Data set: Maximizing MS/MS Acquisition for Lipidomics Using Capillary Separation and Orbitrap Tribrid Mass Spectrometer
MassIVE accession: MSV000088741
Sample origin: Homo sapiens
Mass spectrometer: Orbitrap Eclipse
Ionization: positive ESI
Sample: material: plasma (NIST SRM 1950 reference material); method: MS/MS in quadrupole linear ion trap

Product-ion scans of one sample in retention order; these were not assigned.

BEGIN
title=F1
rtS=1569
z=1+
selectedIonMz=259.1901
m/z (Th)  rel_int
56.938  572
69.018  614
82.910  377
95.099  352
99.104  385
101.097  673
104.964  520
109.110  960
111.073  796
119.009  394
120.969  319
123.074  999
129.050  607
175.067  697
177.005  489
199.110  327
217.115  621
241.150  700
END

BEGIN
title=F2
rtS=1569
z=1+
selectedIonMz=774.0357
m/z (Th)  rel_int
86.119  51
184.058  999
185.047  225
186.032  33
221.020  54
238.987  49
286.291  39
299.052  47
313.223  40
314.272  187
355.116  64
359.036  35
371.027  49
383.202  38
466.834  33
508.899  76
540.892  48
714.099  33
END

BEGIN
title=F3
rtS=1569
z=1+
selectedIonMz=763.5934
m/z (Th)  rel_int
86.055  76
146.972  65
184.016  999
185.066  451
186.037  468
187.047  97
262.300  84
623.590  82
705.584  141
END

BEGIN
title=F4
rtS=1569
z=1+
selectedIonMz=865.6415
m/z (Th)  rel_int
86.085  101
184.062  999
185.065  249
186.054  86
478.267  33
504.386  31
505.610  63
533.140  32
555.390  82
597.437  81
605.763  39
721.602  44
780.679  34
END

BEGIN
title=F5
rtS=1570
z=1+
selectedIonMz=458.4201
m/z (Th)  rel_int
56.953  94
70.985  117
87.995  124
109.036  78
127.126  999
133.126  90
139.110  67
152.962  197
181.033  337
185.177  94
198.854  88
199.184  121
202.981  508
308.022  96
311.661  69
346.153  60
402.255  113
440.119  105
END

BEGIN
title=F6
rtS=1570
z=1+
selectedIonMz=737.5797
m/z (Th)  rel_int
184.050  999
185.033  378
186.083  289
187.070  40
END

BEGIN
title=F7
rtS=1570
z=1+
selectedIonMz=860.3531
m/z (Th)  rel_int
86.042  31
87.044  999
88.091  165
184.049  394
267.940  40
284.011  51
546.733  36
547.137  51
548.039  77
END

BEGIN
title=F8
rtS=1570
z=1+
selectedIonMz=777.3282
m/z (Th)  rel_int
79.013  52
80.966  59
86.104  58
91.077  49
93.129  57
95.093  85
147.001  123
184.104  364
300.352  999
387.354  550
388.308  705
390.234  172
391.242  179
572.582  68
594.540  188
636.507  72
718.587  107
760.420  238
END

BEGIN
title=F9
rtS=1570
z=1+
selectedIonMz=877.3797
m/z (Th)  rel_int
86.094  83
87.034  999
146.916  59
184.076  212
185.152  41
308.135  124
427.316  38
478.436  34
504.284  44
509.297  45
511.227  71
516.392  31
546.665  45
546.972  279
547.298  165
630.381  32
694.491  131
694.884  53
END

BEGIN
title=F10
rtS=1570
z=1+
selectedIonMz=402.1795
m/z (Th)  rel_int
72.941  145
99.076  999
100.037  387
149.023  267
166.919  201
171.145  290
185.015  146
221.089  275
222.050  317
224.987  659
225.981  612
239.098  289
240.044  525
295.033  177
296.005  476
298.945  116
300.092  315
314.117  264
END

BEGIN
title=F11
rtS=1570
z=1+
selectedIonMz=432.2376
m/z (Th)  rel_int
69.017  74
98.933  43
107.147  33
111.103  34
119.050  999
129.067  58
135.053  361
147.009  42
166.974  77
168.005  34
355.329  32
END

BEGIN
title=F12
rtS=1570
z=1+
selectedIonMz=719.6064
m/z (Th)  rel_int
86.100  37
146.953  163
184.130  999
185.035  274
186.074  94
575.560  83
597.514  228
END

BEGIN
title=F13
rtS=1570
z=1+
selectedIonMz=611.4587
m/z (Th)  rel_int
73.058  113
91.082  117
97.059  68
149.026  73
221.128  117
222.069  66
239.044  185
240.091  93
284.997  168
285.957  112
299.029  161
300.060  167
355.080  611
356.053  999
416.009  72
419.988  61
499.380  288
555.413  334
END

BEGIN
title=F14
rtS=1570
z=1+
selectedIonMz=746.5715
m/z (Th)  rel_int
79.115  31
81.083  39
86.085  51
146.965  42
184.041  999
185.045  179
186.040  100
198.028  66
266.214  37
288.245  38
364.248  73
385.274  323
535.301  45
591.402  43
602.710  33
624.468  60
END

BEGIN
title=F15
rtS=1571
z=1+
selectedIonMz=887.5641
m/z (Th)  rel_int
86.064  145
95.057  163
104.129  104
109.085  48
119.123  49
125.139  47
183.808  78
184.180  999
185.088  176
203.107  46
287.177  44
317.301  47
325.797  69
341.314  325
502.270  74
504.186  54
528.203  47
627.550  450
END

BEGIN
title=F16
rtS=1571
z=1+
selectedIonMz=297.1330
m/z (Th)  rel_int
54.963  435
57.038  405
69.058  219
70.992  121
72.974  222
74.972  116
81.037  266
83.015  139
91.047  258
95.091  117
97.069  160
121.083  166
225.080  372
226.069  224
227.067  999
228.939  188
281.104  191
282.995  229
END

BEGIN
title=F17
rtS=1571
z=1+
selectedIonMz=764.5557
m/z (Th)  rel_int
87.079  44
146.974  72
184.093  999
184.976  467
186.079  707
187.056  215
188.104  63
262.238  123
280.331  32
582.432  36
624.603  165
706.531  147
END

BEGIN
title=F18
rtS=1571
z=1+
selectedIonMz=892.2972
m/z (Th)  rel_int
73.029  189
86.122  82
91.027  174
149.063  123
167.089  115
184.079  104
220.993  59
223.109  78
224.923  58
284.955  412
299.092  495
341.014  137
341.327  66
355.082  999
359.006  292
371.026  119
429.125  193
709.286  64
END

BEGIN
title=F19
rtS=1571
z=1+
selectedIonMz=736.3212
m/z (Th)  rel_int
184.163  999
184.997  345
185.998  145
END

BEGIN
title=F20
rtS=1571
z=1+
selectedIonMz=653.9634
m/z (Th)  rel_int
81.030  121
372.837  90
385.981  288
401.003  96
417.750  104
427.757  409
469.775  291
511.867  552
512.312  103
525.151  103
526.784  350
527.146  101
553.983  999
558.891  103
581.279  464
585.882  140
619.151  120
637.386  756
END

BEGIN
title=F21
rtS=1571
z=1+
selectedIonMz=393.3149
m/z (Th)  rel_int
56.945  999
71.096  51
98.959  31
148.901  187
149.954  175
150.990  85
169.002  46
225.148  128
281.018  67
281.346  34
378.308  691
378.949  60
END

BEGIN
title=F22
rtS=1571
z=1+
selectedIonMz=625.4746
m/z (Th)  rel_int
148.962  196
166.978  156
221.105  425
222.191  143
223.056  212
225.049  460
226.060  225
226.927  261
239.015  639
240.078  262
241.061  248
295.060  321
297.148  327
299.121  181
301.090  134
370.956  146
514.353  352
570.469  999
END

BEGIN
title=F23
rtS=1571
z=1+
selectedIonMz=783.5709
m/z (Th)  rel_int
146.985  112
184.105  999
185.024  158
578.609  72
600.585  165
724.603  97
END

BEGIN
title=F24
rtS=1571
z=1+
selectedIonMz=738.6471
m/z (Th)  rel_int
86.122  36
184.018  999
185.011  237
186.106  94
313.305  84
599.559  159
END

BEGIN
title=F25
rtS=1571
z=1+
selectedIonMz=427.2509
m/z (Th)  rel_int
57.026  95
71.086  149
97.065  33
139.064  313
185.078  322
203.124  999
END

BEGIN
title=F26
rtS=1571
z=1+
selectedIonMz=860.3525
m/z (Th)  rel_int
87.041  317
88.090  64
183.980  999
241.962  65
282.130  48
285.984  94
478.382  100
496.298  38
504.401  124
552.233  112
560.207  42
END

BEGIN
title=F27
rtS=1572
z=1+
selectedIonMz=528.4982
m/z (Th)  rel_int
56.982  197
71.001  134
85.060  310
100.124  68
104.103  631
124.962  239
147.053  80
155.031  76
177.175  73
181.051  187
183.935  999
309.315  79
311.296  68
329.409  93
345.245  105
469.280  342
469.664  66
472.356  112
END

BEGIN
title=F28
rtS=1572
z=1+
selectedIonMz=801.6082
m/z (Th)  rel_int
184.045  999
185.029  272
186.139  181
END

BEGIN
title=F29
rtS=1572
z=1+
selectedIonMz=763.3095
m/z (Th)  rel_int
184.157  999
185.008  409
186.020  290
187.065  41
END

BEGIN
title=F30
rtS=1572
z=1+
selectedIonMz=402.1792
m/z (Th)  rel_int
99.016  235
148.974  261
221.001  231
222.115  205
223.091  941
224.748  343
225.088  504
226.112  325
227.090  999
229.076  178
238.993  591
239.986  232
241.040  654
296.935  561
297.280  264
299.028  287
300.946  366
348.111  228
END

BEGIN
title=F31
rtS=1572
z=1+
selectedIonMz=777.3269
m/z (Th)  rel_int
94.946  109
142.036  68
146.919  181
184.087  971
184.863  69
185.167  61
301.270  999
387.233  124
388.407  297
389.313  269
391.272  93
428.824  65
595.302  90
595.686  93
607.950  72
637.621  113
719.465  105
761.414  259
END

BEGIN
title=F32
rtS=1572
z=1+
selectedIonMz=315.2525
m/z (Th)  rel_int
54.978  186
56.978  398
70.946  198
80.997  293
91.025  266
102.047  592
109.091  175
121.119  348
123.079  385
139.140  236
140.006  389
150.008  229
159.058  175
175.865  189
203.056  180
203.983  192
216.047  999
227.211  194
END

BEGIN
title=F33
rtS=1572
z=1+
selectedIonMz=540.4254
m/z (Th)  rel_int
81.025  51
85.000  44
89.030  47
102.113  79
123.132  239
133.097  67
151.117  45
283.220  132
284.092  74
285.259  53
301.006  209
340.311  999
376.224  53
469.183  58
476.330  47
476.733  48
507.083  44
540.433  938
END

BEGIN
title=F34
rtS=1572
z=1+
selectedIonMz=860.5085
m/z (Th)  rel_int
87.051  999
184.071  150
267.957  53
284.105  56
547.065  126
577.509  39
END

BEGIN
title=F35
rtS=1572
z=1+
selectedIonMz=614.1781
m/z (Th)  rel_int
73.088  125
90.990  104
133.063  132
223.096  196
239.203  120
241.018  189
287.109  211
299.025  117
300.047  109
301.049  161
355.131  167
356.065  246
357.023  999
357.715  157
358.124  379
359.002  750
381.744  116
418.969  119
END

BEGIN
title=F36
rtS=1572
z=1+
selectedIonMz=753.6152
m/z (Th)  rel_int
86.095  38
184.178  999
185.037  294
186.024  114
570.567  75
END

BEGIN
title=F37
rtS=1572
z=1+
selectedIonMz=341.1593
m/z (Th)  rel_int
54.920  137
56.975  134
68.988  35
71.058  58
72.990  999
74.929  61
83.036  64
85.083  77
91.036  918
92.908  43
94.971  58
97.003  32
99.014  834
167.104  50
173.026  43
285.213  40
323.184  47
325.033  342
END

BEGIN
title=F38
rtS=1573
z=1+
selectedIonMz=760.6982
m/z (Th)  rel_int
86.947  762
87.940  648
94.076  131
98.025  289
104.973  175
106.886  206
120.024  43
127.903  289
183.018  999
185.937  99
300.362  52
419.221  41
445.248  42
478.410  331
496.424  713
504.412  323
522.396  107
577.640  373
END

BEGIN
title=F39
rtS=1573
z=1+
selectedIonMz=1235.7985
m/z (Th)  rel_int
86.036  228
166.873  106
262.204  999
263.020  232
354.724  358
478.164  391
529.444  185
563.946  189
574.643  120
576.190  110
578.298  252
602.405  218
603.754  120
724.351  196
759.905  119
782.486  101
784.242  125
836.071  152
END

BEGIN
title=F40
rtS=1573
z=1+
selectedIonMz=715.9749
m/z (Th)  rel_int
356.764  311
382.726  196
384.801  910
399.749  170
400.732  193
426.869  700
441.889  269
468.739  332
469.160  278
483.888  370
510.950  999
514.769  378
542.893  332
564.945  225
578.760  392
579.080  234
591.946  266
605.968  462
END

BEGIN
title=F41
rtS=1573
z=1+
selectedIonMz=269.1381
m/z (Th)  rel_int
43.020  139
55.008  404
56.994  866
68.991  236
70.004  108
70.929  626
84.968  174
88.049  165
95.008  127
98.133  145
99.053  999
100.092  372
118.898  161
125.103  140
126.110  139
158.108  413
200.001  115
235.056  171
END

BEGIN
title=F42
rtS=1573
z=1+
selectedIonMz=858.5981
m/z (Th)  rel_int
86.039  328
146.979  114
184.053  999
184.877  65
281.894  230
283.967  112
308.054  264
309.160  163
413.340  95
478.451  146
479.338  214
504.394  225
505.475  186
517.402  80
675.649  123
676.510  650
676.843  427
800.591  439
END

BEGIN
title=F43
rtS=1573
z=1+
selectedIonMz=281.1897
m/z (Th)  rel_int
56.975  999
68.950  144
70.998  81
73.031  298
80.934  90
83.090  115
85.026  106
91.019  194
107.057  110
109.080  114
135.181  80
148.993  71
149.976  116
150.986  153
225.248  75
263.046  114
264.973  223
266.992  516
END

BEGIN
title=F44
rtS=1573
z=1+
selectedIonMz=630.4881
m/z (Th)  rel_int
71.025  353
81.063  279
84.941  213
123.164  276
150.966  505
165.024  999
221.249  626
225.089  475
280.928  310
281.323  621
337.294  246
341.210  444
342.415  357
392.264  531
518.359  217
528.530  320
556.517  345
612.486  999
END

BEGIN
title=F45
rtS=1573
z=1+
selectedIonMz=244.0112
m/z (Th)  rel_int
54.931  408
69.063  278
72.921  200
83.065  582
84.062  426
94.996  282
98.953  562
105.020  208
114.989  237
119.076  292
123.098  218
135.058  219
145.040  417
160.973  442
162.919  999
175.052  199
216.970  353
227.118  407
END

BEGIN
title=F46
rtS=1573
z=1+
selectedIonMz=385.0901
m/z (Th)  rel_int
72.995  213
90.944  154
99.036  146
102.019  64
123.106  63
149.001  207
167.034  184
202.057  39
221.131  353
225.089  999
227.015  211
235.203  96
239.026  485
281.033  43
295.185  159
299.035  230
329.138  113
356.755  416
END

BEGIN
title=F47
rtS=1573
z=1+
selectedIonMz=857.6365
m/z (Th)  rel_int
124.912  59
147.017  85
184.089  999
185.075  367
186.000  177
305.994  73
652.519  53
673.673  76
674.218  34
674.575  416
674.933  47
798.492  70
END

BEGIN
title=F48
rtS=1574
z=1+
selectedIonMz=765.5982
m/z (Th)  rel_int
87.108  31
184.055  999
185.152  594
186.046  752
187.079  234
188.102  88
624.599  64
706.492  35
END

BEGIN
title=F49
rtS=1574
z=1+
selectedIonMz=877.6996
m/z (Th)  rel_int
86.095  124
87.032  330
104.059  175
147.060  220
184.037  681
267.947  150
268.821  181
300.936  365
308.089  171
324.957  146
365.139  114
388.477  116
419.286  173
450.366  115
478.151  111
693.522  283
694.533  999
695.173  130
END

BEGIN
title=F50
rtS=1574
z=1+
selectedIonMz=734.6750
m/z (Th)  rel_int
97.924  31
183.890  999
478.370  113
496.393  143
551.610  62
END

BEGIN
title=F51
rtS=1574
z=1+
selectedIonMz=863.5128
m/z (Th)  rel_int
86.057  211
124.934  42
184.134  999
185.154  149
241.942  91
242.985  85
285.964  103
286.924  135
478.417  218
479.385  84
496.186  52
497.167  151
504.399  539
505.356  125
553.256  134
603.594  45
817.288  59
817.639  88
END

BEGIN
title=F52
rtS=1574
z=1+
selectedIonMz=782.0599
m/z (Th)  rel_int
86.083  107
147.000  164
184.032  999
185.073  125
578.525  108
599.523  35
600.544  223
724.609  141
END

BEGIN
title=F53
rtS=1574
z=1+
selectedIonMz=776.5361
m/z (Th)  rel_int
79.013  73
81.075  94
93.066  70
95.074  131
109.036  87
119.077  69
146.975  359
184.083  999
387.328  902
390.249  277
478.484  189
479.335  87
504.419  69
571.577  204
592.566  78
593.621  432
635.571  104
717.552  236
END

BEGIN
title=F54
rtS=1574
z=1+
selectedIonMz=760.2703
m/z (Th)  rel_int
125.913  87
183.164  169
183.807  999
300.321  124
478.406  49
496.455  112
504.445  53
577.598  53
END

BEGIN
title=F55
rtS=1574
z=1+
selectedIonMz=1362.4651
m/z (Th)  rel_int
565.741  308
574.906  416
577.550  780
589.638  416
590.803  309
616.750  579
617.840  999
634.886  391
636.053  323
649.959  930
662.985  351
677.103  334
693.047  437
699.940  409
728.013  351
785.846  469
786.926  504
954.869  314
END

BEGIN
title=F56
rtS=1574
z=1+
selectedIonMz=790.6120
m/z (Th)  rel_int
70.988  40
78.975  35
80.947  46
86.094  219
95.059  62
97.068  39
124.997  37
146.968  413
184.092  999
184.996  202
186.085  175
186.967  39
262.238  154
279.295  181
585.557  100
607.579  290
731.547  916
790.620  279
END

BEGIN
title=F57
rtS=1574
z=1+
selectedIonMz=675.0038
m/z (Th)  rel_int
86.065  81
314.150  109
354.997  115
356.017  72
382.825  700
398.890  178
425.002  215
439.965  69
440.963  68
466.810  357
508.833  419
509.584  114
523.948  534
524.593  61
532.064  90
550.998  999
573.772  92
616.016  145
END

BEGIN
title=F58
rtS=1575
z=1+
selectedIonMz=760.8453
m/z (Th)  rel_int
87.926  538
104.933  115
106.954  147
125.951  451
126.929  179
128.001  218
183.044  999
185.901  88
313.250  44
445.353  31
478.349  279
496.416  604
504.404  279
522.394  82
577.561  289
END

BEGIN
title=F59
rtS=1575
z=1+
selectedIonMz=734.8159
m/z (Th)  rel_int
98.875  36
183.862  999
478.359  121
496.422  159
551.586  65
END

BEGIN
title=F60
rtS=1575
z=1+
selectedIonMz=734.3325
m/z (Th)  rel_int
86.983  257
125.901  35
183.184  106
183.876  999
184.199  510
478.360  74
496.423  102
551.608  40
END
